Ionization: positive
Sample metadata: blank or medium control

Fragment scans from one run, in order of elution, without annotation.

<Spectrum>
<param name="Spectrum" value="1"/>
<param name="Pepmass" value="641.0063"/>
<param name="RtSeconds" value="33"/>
<productMz>197.0461 206.9616 237.9202 241.9366 252.0791 269.0668 293.9081 349.1133 364.0083 365.9301 377.8075 392.4380 394.8350 409.9892 413.9515 422.4691 468.0151 477.4796 480.9084 540.6972 577.0140 582.0491</productMz>
<rel>719 938 719 906 812 688 844 500 750 906 562 656 844 500 594 1000 500 875 656 812 688 500</rel>
</Spectrum>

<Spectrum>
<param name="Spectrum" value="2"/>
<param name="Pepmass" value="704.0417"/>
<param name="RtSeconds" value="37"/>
<productMz>135.0074 217.0390 252.9251 347.9278 409.0084 429.0482 452.8683 464.9550 498.8153 506.0904 506.8408 512.1087 523.9647 533.1499 551.3876 581.4614 589.2272 599.3650 602.0292 622.0199 644.0128 645.0145 686.0637</productMz>
<rel>70 55 43 72 58 39 46 58 67 53 41 53 39 48 72 51 51 80 118 118 1000 299 51</rel>
</Spectrum>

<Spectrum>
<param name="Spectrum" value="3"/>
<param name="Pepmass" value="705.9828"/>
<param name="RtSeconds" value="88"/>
<productMz>215.9375 338.7914 405.0204 475.9283 482.9478 487.9897 509.9983 561.4791 582.8340 607.3753 616.9758 644.0110 644.0865 645.0070 645.0694 645.7066 671.9907 686.6608 705.9818</productMz>
<rel>61 41 37 50 68 37 50 50 46 52 39 1000 57 179 83 48 35 35 102</rel>
</Spectrum>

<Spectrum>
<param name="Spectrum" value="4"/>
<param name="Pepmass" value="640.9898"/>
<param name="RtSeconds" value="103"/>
<productMz>228.8309 243.9237 270.1805 290.9766 318.0004 335.0265 353.0278 361.8136 381.1690 391.0453 442.7935 455.1006 472.9279 482.9835 491.7594 507.0027 511.9672 536.9082 556.9268 559.0008 571.9685 601.9929 603.0346 622.8104 623.0318 640.9976</productMz>
<rel>303 263 250 355 421 342 316 355 303 408 303 250 368 421 382 263 211 263 237 224 579 250 276 263 276 1000</rel>
</Spectrum>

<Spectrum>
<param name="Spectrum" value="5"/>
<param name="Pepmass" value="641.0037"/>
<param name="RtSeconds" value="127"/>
<productMz>85.0261 150.1357 186.9669 283.9414 313.9460 331.9520 351.9672 383.8658 420.9268 426.9924 439.4370 492.0179 501.3876 502.9464 516.9492 519.1228 537.4358 540.0135 580.1830 581.2350 602.0363 631.4883</productMz>
<rel>938 1000 875 688 906 594 656 782 656 782 656 625 688 532 1000 656 875 625 532 594 594 875</rel>
</Spectrum>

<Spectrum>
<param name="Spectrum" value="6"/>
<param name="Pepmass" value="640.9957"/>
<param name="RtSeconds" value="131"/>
<productMz>242.9623 263.9882 273.0273 280.9448 292.9857 298.7905 306.0273 310.1721 321.9883 373.3967 403.3081 411.0836 452.9001 478.8802 519.9863 525.4918 542.0046 560.0129 562.4689 569.3062 602.0173 604.0240 622.0347 641.0037</productMz>
<rel>365 423 404 577 423 481 615 615 365 711 423 404 442 385 308 404 711 327 577 365 731 365 404 1000</rel>
</Spectrum>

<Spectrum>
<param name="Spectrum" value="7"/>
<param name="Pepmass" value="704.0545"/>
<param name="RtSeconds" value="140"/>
<productMz>287.9901 330.9816 338.9715 341.0217 345.1555 382.9640 434.9597 471.0597 484.0046 564.8922 582.9114 586.1023 587.3474 606.9698 607.5643 608.2523 622.0228 623.9935 643.8998 644.0088 644.8763 645.0095 646.0165 651.7814 654.9822 659.9734 660.5236 693.9427</productMz>
<rel>43 45 68 58 93 73 53 48 58 53 48 53 56 48 68 45 114 61 51 1000 71 146 83 43 43 56 51 45</rel>
</Spectrum>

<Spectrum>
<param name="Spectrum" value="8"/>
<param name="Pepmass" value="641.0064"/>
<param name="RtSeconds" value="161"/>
<productMz>223.0284 299.9433 306.9786 328.9304 337.0327 344.8356 347.1492 376.9368 379.9534 380.2329 380.9462 391.9711 414.2384 416.9161 448.8860 492.4313 510.3456 537.9272 540.0095 558.8936 562.0343 573.8804 574.8837 602.0186 602.1472 632.8340 641.0034</productMz>
<rel>346 327 327 519 423 365 615 558 365 423 346 385 365 365 346 1000 692 404 365 442 519 385 423 461 385 346 1000</rel>
</Spectrum>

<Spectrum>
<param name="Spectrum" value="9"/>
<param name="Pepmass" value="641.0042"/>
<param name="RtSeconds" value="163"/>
<productMz>83.0325 274.1564 314.9200 339.0398 348.2276 370.0276 372.9102 393.0266 404.7338 445.0125 447.0215 458.0173 463.9049 473.0199 478.9722 481.9047 498.5988 502.0086 508.1093 522.5187 522.6003 545.1208 561.0366 566.1169 582.9448 593.5701 602.0276 622.0142</productMz>
<rel>730 676 892 730 595 622 541 676 703 568 784 487 1000 730 514 919 865 811 919 595 541 568 622 568 622 514 919 676</rel>
</Spectrum>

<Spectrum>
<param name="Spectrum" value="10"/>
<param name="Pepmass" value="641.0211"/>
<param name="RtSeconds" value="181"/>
<productMz>80.9485 181.1333 184.8300 203.0484 238.1049 271.9630 289.0619 317.9736 328.9448 364.9048 395.9715 415.8969 418.8586 419.9152 420.8387 432.9317 455.9944 459.9738 530.4821 539.9278 540.0079 552.2651 570.0840 575.0026 582.0157 603.0230 622.0265 627.4145</productMz>
<rel>523 546 409 591 409 546 500 636 409 432 409 568 500 477 500 546 614 614 500 523 409 636 477 546 432 568 1000 409</rel>
</Spectrum>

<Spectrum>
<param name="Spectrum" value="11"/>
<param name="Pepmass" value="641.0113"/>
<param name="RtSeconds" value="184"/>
<productMz>221.0317 230.9622 235.9299 300.0629 311.9798 315.1492 338.1068 338.9997 347.1755 357.9414 397.3429 397.9542 411.0565 443.0409 457.9950 462.0354 501.9932 506.9335 518.1469 526.4738 542.0032 582.0209 602.0445 603.0292 609.8184 621.9722 622.0208 641.0153</productMz>
<rel>579 526 790 921 579 684 737 474 500 763 710 579 658 553 526 500 474 684 605 974 763 500 921 500 605 579 1000 895</rel>
</Spectrum>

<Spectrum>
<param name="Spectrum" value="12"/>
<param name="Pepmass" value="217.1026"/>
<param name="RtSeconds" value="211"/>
<productMz>137.0114 143.0149 151.0733 171.0729 174.9381 185.0133 189.0428 193.0051 193.0291 196.9377 211.0101 217.1042</productMz>
<rel>61 80 51 96 83 76 57 54 54 64 73 1000</rel>
</Spectrum>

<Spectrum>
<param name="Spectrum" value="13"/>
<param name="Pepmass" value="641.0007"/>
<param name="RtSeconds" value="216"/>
<productMz>269.9349 273.9470 287.0514 294.9972 306.8849 306.9165 327.0299 341.9362 343.1119 376.4111 388.9168 421.0696 445.9175 454.3120 460.0172 488.8521 494.0403 511.0170 534.0956 537.2612 547.0367 557.5768 563.9097 609.7404 610.8823 640.9976</productMz>
<rel>467 450 433 383 433 383 283 333 267 500 267 300 267 350 283 500 333 317 300 383 367 300 300 317 400 1000</rel>
</Spectrum>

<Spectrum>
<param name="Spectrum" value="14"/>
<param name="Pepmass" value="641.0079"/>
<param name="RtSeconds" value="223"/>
<productMz>232.9052 244.9960 256.7503 277.0924 301.1155 309.8306 320.9980 330.4007 353.9541 399.2340 400.4445 401.0964 409.0045 430.0716 430.3486 460.4183 468.9142 468.9443 470.9812 484.5095 499.0113 504.4039 528.4839 529.3409 536.9170 554.4995 602.0369 641.0001</productMz>
<rel>627 431 412 412 412 529 451 667 490 647 588 431 510 451 726 471 431 588 431 451 451 451 608 451 549 706 1000 431</rel>
</Spectrum>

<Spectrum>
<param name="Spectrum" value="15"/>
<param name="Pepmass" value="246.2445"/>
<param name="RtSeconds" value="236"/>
<productMz>101.0594 113.0203 135.9910 161.0181 166.0143 166.9106 170.9624 215.9402 219.0727 228.2292 228.2541 246.2432</productMz>
<rel>54 56 64 59 51 64 46 56 51 235 64 1000</rel>
</Spectrum>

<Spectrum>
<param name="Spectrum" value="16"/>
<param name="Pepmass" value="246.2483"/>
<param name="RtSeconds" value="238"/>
<productMz>135.0031 137.0181 168.9720 173.0038 180.0600 181.0617 207.0484 215.0205 218.9066 228.2270 237.0811</productMz>
<rel>1000 611 889 444 1000 861 444 750 1000 500 722</rel>
</Spectrum>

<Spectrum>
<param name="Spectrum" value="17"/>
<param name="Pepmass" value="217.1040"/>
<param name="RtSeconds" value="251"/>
<productMz>152.9766 184.0941 185.0903 193.0019 194.9514 198.9787 211.0167 217.1059</productMz>
<rel>48 56 66 66 46 69 206 1000</rel>
</Spectrum>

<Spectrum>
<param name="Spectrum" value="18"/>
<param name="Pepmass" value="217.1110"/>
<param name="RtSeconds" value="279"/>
<productMz>84.0439 98.9759 151.9364 165.0004 169.9830 171.0723 173.1209 183.0446 189.0054 190.9612 193.0058</productMz>
<rel>448 388 314 358 597 343 373 538 269 358 1000</rel>
</Spectrum>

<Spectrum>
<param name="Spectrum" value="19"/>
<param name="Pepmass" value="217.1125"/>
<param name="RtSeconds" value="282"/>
<productMz>84.9580 106.0224 133.9272 165.0065 169.9935 174.9841 193.0003 198.0177 211.0138 215.0574</productMz>
<rel>383 596 1000 341 702 426 468 702 362 553</rel>
</Spectrum>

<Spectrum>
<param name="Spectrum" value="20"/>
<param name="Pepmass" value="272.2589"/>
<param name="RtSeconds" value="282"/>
<productMz>76.9755 95.0825 99.1168 109.0649 177.0072 189.0034 203.0156 245.0456 254.2392 256.2378 256.2684 263.0674 272.2613</productMz>
<rel>392 270 406 338 243 311 230 406 703 216 541 406 1000</rel>
</Spectrum>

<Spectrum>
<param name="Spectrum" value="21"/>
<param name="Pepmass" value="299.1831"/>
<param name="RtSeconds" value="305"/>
<productMz>89.0540 125.0566 194.9498 219.2153 244.9806 253.1779 254.1901 275.0166 277.9694 283.1858 297.2551 299.1855</productMz>
<rel>80 67 73 67 61 80 77 83 112 77 99 1000</rel>
</Spectrum>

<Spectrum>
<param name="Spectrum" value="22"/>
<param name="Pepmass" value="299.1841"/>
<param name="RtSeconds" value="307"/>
<productMz>109.0600 142.9493 189.9851 203.0486 213.0160 213.9643 219.0898 219.9599 238.8735 239.2410 252.0076 270.0974 276.0126 280.2373 285.0463 296.9861 299.1820</productMz>
<rel>74 49 86 114 65 56 68 86 49 111 56 71 59 74 49 74 1000</rel>
</Spectrum>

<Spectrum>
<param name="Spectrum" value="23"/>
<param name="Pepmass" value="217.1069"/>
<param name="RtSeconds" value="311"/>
<productMz>146.9982 150.9664 151.9801 152.9858 153.9386 175.9996 213.1470 214.9874 217.1077</productMz>
<rel>58 60 63 74 60 104 74 85 1000</rel>
</Spectrum>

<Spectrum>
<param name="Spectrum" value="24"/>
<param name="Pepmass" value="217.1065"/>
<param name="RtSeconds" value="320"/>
<productMz>165.0076 183.0986 199.0341 202.0806 210.9365 217.1044</productMz>
<rel>65 71 94 101 120 1000</rel>
</Spectrum>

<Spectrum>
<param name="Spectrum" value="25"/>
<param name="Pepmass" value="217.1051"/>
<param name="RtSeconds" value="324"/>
<productMz>80.9467 110.0823 124.0822 149.0107 158.9970 170.9057 187.1264 191.0581 217.1029</productMz>
<rel>102 68 59 71 62 74 77 52 1000</rel>
</Spectrum>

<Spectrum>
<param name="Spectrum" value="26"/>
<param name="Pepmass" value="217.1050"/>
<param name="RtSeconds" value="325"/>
<productMz>119.0862 133.9243 146.9989 177.9076 183.0211 184.0143 193.0023 205.0958 215.1486 217.1030</productMz>
<rel>86 79 67 57 102 92 133 79 98 1000</rel>
</Spectrum>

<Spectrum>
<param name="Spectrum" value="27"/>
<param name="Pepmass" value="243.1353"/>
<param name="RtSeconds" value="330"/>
<productMz>83.0865 179.0190 182.0187 185.0568 187.0288 193.0200 208.2509 216.0823 218.0242 218.9689 243.1372</productMz>
<rel>81 68 90 103 81 74 58 74 77 81 1000</rel>
</Spectrum>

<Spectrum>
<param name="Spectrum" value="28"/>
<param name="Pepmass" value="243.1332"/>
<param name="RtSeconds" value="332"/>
<productMz>80.9486 103.0526 131.9676 149.0019 185.0262 201.1156 228.9123 243.1348</productMz>
<rel>126 65 52 91 81 71 78 1000</rel>
</Spectrum>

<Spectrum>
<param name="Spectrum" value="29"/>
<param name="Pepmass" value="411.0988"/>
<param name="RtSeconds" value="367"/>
<productMz>90.9737 123.1155 185.0229 287.0522 308.1064 313.2836 341.1726 346.0463 351.9167 365.0247 368.9773 371.2095 381.0593 384.0570 389.1840 409.1835 411.1028</productMz>
<rel>79 64 77 64 59 69 59 41 46 77 43 54 54 54 49 54 1000</rel>
</Spectrum>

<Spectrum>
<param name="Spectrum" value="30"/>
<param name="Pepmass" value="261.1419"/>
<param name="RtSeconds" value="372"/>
<productMz>101.0202 109.1006 167.1062 180.9959 198.9620 221.0796 232.0646 239.0487 245.9755</productMz>
<rel>1000 611 555 694 555 583 583 916 833</rel>
</Spectrum>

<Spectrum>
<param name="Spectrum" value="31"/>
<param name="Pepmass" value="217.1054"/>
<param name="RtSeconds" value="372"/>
<productMz>125.0958 151.9803 159.0062 165.0096 174.9673 193.0220 193.1042 206.0385 217.1063</productMz>
<rel>85 85 58 85 75 198 123 55 1000</rel>
</Spectrum>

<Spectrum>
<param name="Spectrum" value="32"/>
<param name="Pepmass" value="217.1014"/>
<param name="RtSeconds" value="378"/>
<productMz>80.9453 128.0222 159.0534 173.0159 189.9692 194.0961 203.1045 206.9769 217.1053</productMz>
<rel>39 56 56 50 61 119 197 82 1000</rel>
</Spectrum>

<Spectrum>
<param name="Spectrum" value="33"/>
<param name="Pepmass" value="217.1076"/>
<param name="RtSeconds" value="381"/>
<productMz>151.9380 153.9330 165.0016 170.9829 176.0186 183.0503 185.0211 185.0953 195.0773 199.2063 200.1321 203.1074 211.9978 215.0921 217.1060</productMz>
<rel>35 55 41 39 46 72 65 44 92 57 48 59 37 57 1000</rel>
</Spectrum>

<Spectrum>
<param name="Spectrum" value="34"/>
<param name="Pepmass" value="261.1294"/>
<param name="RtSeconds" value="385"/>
<productMz>80.9482 138.8998 152.9296 175.0349 186.0196 197.0234 233.0430 236.0434 261.1333</productMz>
<rel>100 61 61 78 91 55 113 71 1000</rel>
</Spectrum>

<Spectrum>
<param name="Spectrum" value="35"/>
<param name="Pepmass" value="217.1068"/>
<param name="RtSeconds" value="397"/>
<productMz>130.9926 133.9378 194.9316 199.0990 201.0067 207.0494 217.1067</productMz>
<rel>90 102 63 48 54 69 1000</rel>
</Spectrum>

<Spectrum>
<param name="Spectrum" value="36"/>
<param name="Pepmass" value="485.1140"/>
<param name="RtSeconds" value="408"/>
<productMz>89.0567 112.9993 167.0560 251.9863 286.9933 296.8857 313.9706 329.0585 373.0844 404.2891 417.1385 423.0055 423.9549 437.8574 461.0131 462.9973 465.1210 479.1964 485.1107</productMz>
<rel>72 72 52 99 72 84 52 67 52 67 55 55 75 58 75 70 55 52 1000</rel>
</Spectrum>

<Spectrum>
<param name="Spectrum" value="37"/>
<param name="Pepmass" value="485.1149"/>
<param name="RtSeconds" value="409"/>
<productMz>82.9459 151.0185 170.9133 226.9915 234.8900 234.9333 255.8752 299.0783 313.2507 329.2038 337.0775 344.9896 353.0215 362.9878 367.0784 385.2031 398.9373 409.1907 425.1036 443.1369 449.2950 482.3719 485.1128</productMz>
<rel>66 48 54 33 48 43 41 41 39 39 33 45 33 41 48 50 41 62 37 43 35 33 1000</rel>
</Spectrum>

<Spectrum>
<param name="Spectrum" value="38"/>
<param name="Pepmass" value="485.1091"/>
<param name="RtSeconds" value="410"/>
<productMz>198.9839 203.9997 224.0630 245.0746 289.1368 299.0663 300.0636 301.0715 306.9645 330.9958 356.4058 366.8144 376.8545 394.0245 399.7480 433.0053 433.6805 444.9172 446.2014 447.0052 449.0627 450.0397 479.9873 483.2861 485.1143</productMz>
<rel>74 100 43 84 74 77 56 46 51 46 59 64 64 43 49 54 49 46 51 87 46 77 61 54 1000</rel>
</Spectrum>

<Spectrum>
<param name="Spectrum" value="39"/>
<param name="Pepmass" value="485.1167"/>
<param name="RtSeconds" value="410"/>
<productMz>80.9502 125.0217 136.0764 142.8968 163.0158 185.0363 225.0585 227.0387 343.1403 373.0960 409.0907 425.2216 456.7917 483.1411 483.3103 485.1142</productMz>
<rel>66 69 61 61 61 45 69 47 106 45 47 53 90 61 42 1000</rel>
</Spectrum>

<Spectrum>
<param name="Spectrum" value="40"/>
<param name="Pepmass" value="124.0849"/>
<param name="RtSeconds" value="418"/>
<productMz>115.9619 124.0865</productMz>
<rel>68 1000</rel>
</Spectrum>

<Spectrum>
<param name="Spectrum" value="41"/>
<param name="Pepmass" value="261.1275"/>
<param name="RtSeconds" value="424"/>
<productMz>146.0179 175.0892 241.0517 244.8576 261.1313</productMz>
<rel>38 54 71 52 1000</rel>
</Spectrum>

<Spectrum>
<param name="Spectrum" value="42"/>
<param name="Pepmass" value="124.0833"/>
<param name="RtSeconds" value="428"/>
<productMz>81.0728</productMz>
<rel>1000</rel>
</Spectrum>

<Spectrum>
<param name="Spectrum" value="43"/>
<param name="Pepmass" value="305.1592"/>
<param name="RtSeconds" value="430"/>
<productMz>222.9843 243.1499 280.1093 305.1570</productMz>
<rel>61 52 61 1000</rel>
</Spectrum>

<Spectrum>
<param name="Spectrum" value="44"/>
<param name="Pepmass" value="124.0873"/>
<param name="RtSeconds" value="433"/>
<productMz>123.0894 124.0868</productMz>
<rel>130 1000</rel>
</Spectrum>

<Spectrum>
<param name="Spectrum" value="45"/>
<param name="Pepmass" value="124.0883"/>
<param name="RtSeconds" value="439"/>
<productMz>123.0920 124.0387 124.0882</productMz>
<rel>112 86 1000</rel>
</Spectrum>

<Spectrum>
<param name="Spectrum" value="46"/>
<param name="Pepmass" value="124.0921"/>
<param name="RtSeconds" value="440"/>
<productMz>107.0604 121.0232</productMz>
<rel>863 1000</rel>
</Spectrum>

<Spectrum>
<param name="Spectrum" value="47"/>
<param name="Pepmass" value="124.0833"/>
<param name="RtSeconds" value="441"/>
<productMz>123.0836 124.0392 124.0862</productMz>
<rel>101 75 1000</rel>
</Spectrum>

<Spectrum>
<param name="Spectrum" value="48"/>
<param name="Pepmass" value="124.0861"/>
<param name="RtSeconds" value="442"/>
<productMz>84.0541 90.9457 124.0863</productMz>
<rel>57 55 1000</rel>
</Spectrum>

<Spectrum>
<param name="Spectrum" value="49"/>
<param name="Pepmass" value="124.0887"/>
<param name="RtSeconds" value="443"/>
<productMz>83.0600 124.0862</productMz>
<rel>29 1000</rel>
</Spectrum>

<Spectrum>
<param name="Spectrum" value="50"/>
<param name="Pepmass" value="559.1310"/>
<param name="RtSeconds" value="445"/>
<productMz>171.0118 173.0701 223.0617 225.0591 226.0528 229.0370 234.9335 244.9085 272.7657 285.0093 301.2259 355.0710 357.0647 360.1247 372.1008 373.1018 375.0762 387.0502 416.2400 437.8480 447.1161 450.0265 501.3953 539.3203 542.4359 556.4736 557.1576 559.1312</productMz>
<rel>16 14 17 22 23 16 20 19 19 21 17 21 32 21 32 15 20 16 18 15 22 20 17 14 16 14 38 1000</rel>
</Spectrum>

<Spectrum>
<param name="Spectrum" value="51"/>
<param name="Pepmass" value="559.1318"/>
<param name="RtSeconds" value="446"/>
<productMz>156.9810 157.9924 223.0621 278.2558 287.0091 301.0121 301.2120 358.0662 371.0986 373.0916 374.1001 381.0172 395.2458 426.9877 434.2754 556.4154 557.2660 559.1318</productMz>
<rel>19 13 15 19 15 22 19 29 18 22 29 34 24 20 20 14 17 1000</rel>
</Spectrum>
